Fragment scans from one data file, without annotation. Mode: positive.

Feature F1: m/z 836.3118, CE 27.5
{"MZ": [69.0343, 85.0291, 138.1279, 153.0181, 204.1383, 275.1279, 287.0549, 288.0579, 388.2117, 389.2156, 448.2342, 449.2380, 450.2492], "relInt": [3, 6, 3, 3, 8, 2, 100, 3, 57, 3, 4, 3, 4]}

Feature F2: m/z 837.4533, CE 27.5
{"MZ": [69.0344, 70.0659, 110.0967, 198.1488, 246.1490, 247.0965, 249.1122, 250.1802, 334.2010, 344.1857, 388.2112, 418.2223, 432.2382, 449.2349, 450.2490, 451.2523], "relInt": [3, 4, 3, 4, 8, 8, 5, 2, 7, 13, 3, 9, 28, 2, 100, 2]}

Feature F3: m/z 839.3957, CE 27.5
{"MZ": [420.2016, 421.2051], "relInt": [100, 3]}

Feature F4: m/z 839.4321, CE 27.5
{"MZ": [69.0343, 70.0659, 182.1176, 184.1332, 236.1642, 246.1489, 247.0965, 249.1122, 320.1855, 344.1856, 404.2065, 406.2224, 418.2223, 420.2007, 436.2328, 437.2363], "relInt": [4, 4, 2, 5, 2, 5, 5, 5, 8, 7, 20, 3, 22, 4, 100, 3]}

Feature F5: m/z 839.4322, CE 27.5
{"MZ": [170.1178, 194.1177, 208.1333, 278.1752, 310.2013, 436.2330, 437.2369], "relInt": [2, 3, 2, 4, 2, 100, 3]}

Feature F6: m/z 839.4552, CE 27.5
{"MZ": [162.8946, 181.9408, 585.3361, 599.3557, 600.3672, 839.4547], "relInt": [1, 1, 1, 1, 1, 100]}

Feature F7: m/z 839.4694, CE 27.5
{"MZ": [69.0343, 70.0659, 81.0706, 107.0859, 109.0650, 110.0968, 122.0965, 124.0886, 137.0598, 198.1497, 221.1172, 250.1803, 278.2109, 316.1906, 390.2274, 404.2432, 418.2217, 419.2256, 420.2282, 421.2310, 422.2545, 423.2589], "relInt": [5, 5, 4, 3, 2, 2, 2, 2, 17, 2, 7, 5, 2, 9, 9, 39, 7, 18, 26, 20, 100, 2]}

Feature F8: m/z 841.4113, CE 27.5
{"MZ": [194.1176, 278.1752, 420.2018, 421.2053, 422.2169, 423.2205], "relInt": [5, 3, 8, 5, 100, 4]}

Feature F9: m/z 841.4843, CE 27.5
{"MZ": [69.0343, 70.0660, 71.0499, 99.0446, 111.0808, 139.0754, 195.1382, 223.1332, 318.2062, 392.2433, 405.2445, 406.2592, 422.2539, 423.2565, 424.2693, 425.2722], "relInt": [8, 3, 2, 3, 9, 10, 4, 7, 7, 9, 2, 33, 4, 5, 100, 3]}

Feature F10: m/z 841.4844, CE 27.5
{"MZ": [69.0343, 70.0660, 71.0499, 99.0447, 111.0808, 139.0754, 195.1376, 223.1325, 318.2050, 392.2431, 406.2587, 422.2528, 423.2581, 424.2695, 425.2726], "relInt": [10, 2, 3, 3, 10, 9, 4, 6, 5, 8, 31, 2, 4, 100, 2]}

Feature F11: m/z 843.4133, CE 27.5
{"MZ": [67.0549, 69.0342, 70.0659, 70.9837, 79.0549, 81.0343, 81.0707, 85.0293, 91.0548, 95.0496, 97.0292, 107.0496, 109.1020, 119.0862, 193.1225, 267.0916, 269.1065, 285.1020, 485.1709, 583.2559, 625.2099, 739.3798, 825.4755, 843.4131], "relInt": [1, 1, 2, 1, 1, 1, 1, 1, 1, 1, 1, 1, 1, 1, 1, 1, 1, 1, 1, 1, 1, 1, 1, 100]}

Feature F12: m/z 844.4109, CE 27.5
{"MZ": [96.0812, 133.1013, 138.1278, 204.1383, 275.1275, 388.2117, 389.2148], "relInt": [2, 2, 6, 8, 4, 100, 3]}

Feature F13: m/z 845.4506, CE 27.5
{"MZ": [61.0293, 67.0551, 69.0344, 71.0500, 73.0291, 79.0551, 81.0342, 81.0708, 85.0291, 91.0397, 91.0547, 97.0290, 101.0240, 109.1015, 119.0860, 149.0966, 173.1176, 176.1070, 177.1134, 184.0738, 190.0864, 243.0835, 283.1518, 348.2164, 349.2206, 413.1783, 501.2313, 673.3406, 674.3459, 729.3672, 845.4568], "relInt": [5, 7, 3, 2, 4, 2, 5, 2, 6, 4, 3, 5, 2, 7, 2, 2, 2, 3, 2, 6, 5, 3, 6, 6, 4, 17, 18, 100, 4, 4, 28]}

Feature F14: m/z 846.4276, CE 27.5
{"MZ": [69.0343, 138.1278, 275.1276, 388.2116, 389.2149], "relInt": [2, 5, 4, 100, 4]}

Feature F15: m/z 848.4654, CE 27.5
{"MZ": [70.0659, 72.0816, 236.1641, 246.1491, 282.1450, 300.1559, 320.1858, 344.1852, 418.2223, 419.2257], "relInt": [2, 4, 2, 3, 3, 3, 7, 6, 100, 3]}

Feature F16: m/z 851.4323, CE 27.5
{"MZ": [69.0343, 84.0814, 122.0965, 164.1435, 168.1021, 247.0965, 249.1121, 262.1801, 318.1697, 416.2064, 417.2136, 418.2220, 434.2171, 435.2216], "relInt": [2, 4, 2, 2, 3, 25, 3, 2, 51, 6, 4, 5, 100, 2]}

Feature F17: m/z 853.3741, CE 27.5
{"MZ": [67.0550, 85.0655, 111.0808, 151.0392, 155.0339, 155.0706, 165.0548, 183.0654, 273.1122, 416.2067, 420.2016, 421.2052, 434.1756, 434.2180], "relInt": [2, 2, 4, 2, 2, 4, 5, 11, 2, 5, 100, 3, 38, 65]}

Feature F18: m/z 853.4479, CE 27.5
{"MZ": [69.0343, 70.0659, 184.1333, 246.1490, 247.0963, 249.1121, 320.1856, 344.1855, 418.2224, 436.2329, 437.2368], "relInt": [3, 4, 5, 4, 4, 5, 7, 7, 23, 100, 3]}

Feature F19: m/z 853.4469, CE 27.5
{"MZ": [69.0334, 70.0650, 184.1332, 236.1643, 246.1489, 247.0965, 249.1122, 320.1857, 344.1855, 418.2222, 419.2256, 436.2328, 437.2373], "relInt": [2, 3, 5, 2, 4, 4, 5, 8, 7, 25, 2, 100, 4]}

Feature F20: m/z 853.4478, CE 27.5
{"MZ": [69.0336, 70.0651, 110.0968, 198.1490, 246.1489, 247.0965, 249.1122, 250.1804, 334.2012, 344.1857, 374.1959, 404.2064, 417.2150, 418.2221, 432.2381, 436.2336, 450.2487, 451.2515], "relInt": [3, 4, 2, 4, 9, 8, 5, 2, 8, 14, 2, 3, 2, 10, 30, 4, 100, 3]}

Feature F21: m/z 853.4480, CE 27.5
{"MZ": [69.0343, 70.0660, 198.1488, 246.1489, 247.0965, 249.1124, 334.2011, 344.1856, 404.2066, 418.2223, 432.2382, 450.2487, 451.2527], "relInt": [3, 3, 4, 8, 11, 4, 8, 15, 6, 10, 30, 100, 4]}

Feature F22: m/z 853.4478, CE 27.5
{"MZ": [69.0336, 70.0651, 110.0968, 198.1490, 246.1489, 247.0965, 249.1122, 250.1804, 334.2012, 344.1857, 374.1959, 404.2064, 417.2150, 418.2221, 432.2381, 436.2336, 450.2487, 451.2515], "relInt": [3, 4, 2, 4, 9, 8, 5, 2, 8, 14, 2, 3, 2, 10, 30, 4, 100, 3]}

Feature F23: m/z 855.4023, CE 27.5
{"MZ": [396.2148, 438.1887, 439.1914, 440.2036, 441.2065, 458.2187], "relInt": [11, 100, 16, 86, 2, 2]}

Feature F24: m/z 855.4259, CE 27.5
{"MZ": [69.0343, 71.0500, 111.0808, 122.0968, 136.1122, 150.0915, 164.1436, 168.1017, 182.1176, 194.1178, 234.1496, 308.1857, 416.2076, 418.2224, 420.2018, 422.2172, 434.2176, 435.2211, 436.2335, 437.2385], "relInt": [2, 2, 6, 3, 4, 3, 3, 2, 7, 4, 3, 8, 3, 8, 11, 42, 27, 8, 100, 3]}

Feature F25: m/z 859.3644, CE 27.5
{"MZ": [174.0912, 175.0993, 200.1068, 204.1020, 246.1487, 256.1331, 274.1436, 302.1386, 303.1443, 430.1860, 431.1894], "relInt": [3, 5, 3, 2, 2, 3, 88, 70, 4, 100, 3]}

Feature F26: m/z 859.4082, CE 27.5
{"MZ": [443.1687, 545.1966, 585.2856, 589.2225, 689.3145, 690.3126, 717.3417, 745.3339, 859.4013], "relInt": [3, 3, 4, 3, 100, 4, 4, 2, 28]}

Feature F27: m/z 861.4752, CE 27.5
{"MZ": [67.0551, 69.0343, 69.0708, 79.0550, 81.0706, 86.0970, 93.0706, 95.0863, 184.0745, 243.0846, 243.1086, 551.2696, 843.4845, 861.4771], "relInt": [1, 1, 1, 1, 1, 1, 1, 1, 1, 1, 1, 1, 1, 100]}

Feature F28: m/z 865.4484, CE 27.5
{"MZ": [69.0343, 70.0660, 110.0968, 198.1489, 246.1488, 247.0965, 249.1123, 250.1806, 334.2014, 344.1857, 416.2063, 418.2226, 432.2383, 450.2490, 451.2515], "relInt": [3, 4, 2, 3, 8, 9, 5, 2, 7, 15, 5, 9, 29, 100, 2]}

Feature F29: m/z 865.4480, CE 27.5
{"MZ": [67.0551, 69.0343, 94.0657, 122.0966, 134.0965, 138.0914, 146.0966, 150.0912, 183.0658, 200.1069, 222.1488, 246.1492, 247.0965, 249.1123, 284.1282, 328.1531, 334.2029, 342.1701, 344.1860, 372.1802, 415.1985, 416.2065, 418.2220, 430.2226, 432.2392, 448.2329, 449.2365, 450.2502], "relInt": [2, 11, 2, 3, 7, 2, 4, 2, 2, 2, 6, 2, 15, 8, 4, 3, 2, 4, 4, 5, 2, 10, 2, 19, 7, 100, 5, 22]}

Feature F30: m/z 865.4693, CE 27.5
{"MZ": [95.0862, 105.0187, 106.0654, 107.0860, 120.0810, 121.1014, 127.0391, 148.0757, 155.0339, 162.0917, 162.1277, 174.1276, 176.1432, 177.1638, 183.0648, 190.1226, 195.1744, 204.1010, 204.1383, 213.1848, 232.1694, 260.1645, 388.2116], "relInt": [2, 2, 2, 3, 4, 5, 2, 5, 2, 3, 12, 2, 2, 14, 2, 2, 5, 2, 91, 5, 2, 20, 100]}

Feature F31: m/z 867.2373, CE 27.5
{"MZ": [363.0679, 381.0789, 525.1213, 543.1326, 687.1727, 705.1850, 867.2371], "relInt": [2, 2, 4, 5, 6, 8, 100]}

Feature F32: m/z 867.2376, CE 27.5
{"MZ": [67.9716, 98.9761, 110.9760, 116.9872, 128.9862, 158.9975, 166.9920, 170.9966, 177.0075, 189.0073, 201.0080, 219.0191, 223.1823, 231.0193, 249.0288, 261.0300, 279.0380, 291.0404, 363.0715, 381.0738, 399.0832, 453.0917, 525.1172, 542.3701, 543.1289, 687.1762, 705.1806, 707.9446, 867.2372], "relInt": [1, 2, 2, 1, 1, 2, 1, 5, 1, 4, 2, 2, 1, 1, 1, 1, 1, 2, 2, 3, 1, 1, 3, 1, 6, 7, 5, 1, 100]}

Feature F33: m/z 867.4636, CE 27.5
{"MZ": [69.0343, 70.0659, 110.0968, 198.1488, 246.1489, 247.0965, 249.1120, 250.1800, 334.2011, 344.1856, 374.1955, 417.2144, 418.2225, 432.2384, 450.2488, 451.2502], "relInt": [4, 5, 3, 5, 9, 7, 6, 2, 8, 13, 2, 2, 11, 31, 100, 3]}

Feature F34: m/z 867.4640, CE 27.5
{"MZ": [69.0334, 70.0649, 110.0968, 198.1487, 246.1490, 247.0965, 249.1124, 250.1804, 320.1855, 334.2014, 344.1855, 418.2223, 432.2381, 450.2486, 451.2528], "relInt": [3, 3, 2, 3, 11, 14, 4, 2, 2, 8, 18, 13, 31, 100, 3]}

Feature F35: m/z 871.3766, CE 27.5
{"MZ": [70.0660, 438.1913, 451.2542, 452.2442, 453.2285, 454.1631, 455.1658, 456.1775, 457.1807], "relInt": [3, 2, 2, 3, 4, 43, 10, 100, 3]}

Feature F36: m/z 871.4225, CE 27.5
{"MZ": [111.0807, 136.1121, 150.0914, 164.1434, 182.1176, 308.1854, 420.2016, 434.2174, 436.1963, 452.2277, 453.2313], "relInt": [3, 3, 2, 5, 5, 4, 13, 7, 23, 100, 2]}

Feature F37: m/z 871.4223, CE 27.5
{"MZ": [111.0808, 183.0652, 336.1805, 360.1804, 434.2175, 452.2279, 453.2313], "relInt": [4, 4, 2, 5, 20, 100, 2]}

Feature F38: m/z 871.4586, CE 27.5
{"MZ": [69.0343, 70.0659, 182.1174, 184.1333, 246.1487, 247.0965, 249.1120, 320.1855, 344.1853, 418.2222, 436.2328, 437.2368, 438.2396], "relInt": [2, 4, 2, 6, 7, 13, 3, 11, 12, 26, 100, 7, 3]}

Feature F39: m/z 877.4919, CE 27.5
{"MZ": [61.0293, 67.0551, 73.0293, 79.0551, 81.0706, 85.0291, 91.0396, 91.0549, 93.0706, 97.0289, 101.0241, 105.0706, 109.1016, 119.0863, 243.0837, 301.0894, 413.1788, 525.2314, 535.2875, 609.3284, 707.3976, 708.4006, 735.4283, 763.4229, 877.4938], "relInt": [3, 7, 3, 3, 3, 4, 2, 2, 2, 4, 2, 2, 5, 2, 3, 3, 12, 5, 7, 2, 100, 5, 3, 4, 21]}

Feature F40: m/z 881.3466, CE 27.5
{"MZ": [149.0575, 274.1443, 302.1374, 324.1204, 325.1296, 424.1735, 452.1682, 453.1716], "relInt": [6, 8, 5, 3, 2, 6, 100, 3]}

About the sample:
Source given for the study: Stemona japonica
Acquired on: Q Exactive
Project: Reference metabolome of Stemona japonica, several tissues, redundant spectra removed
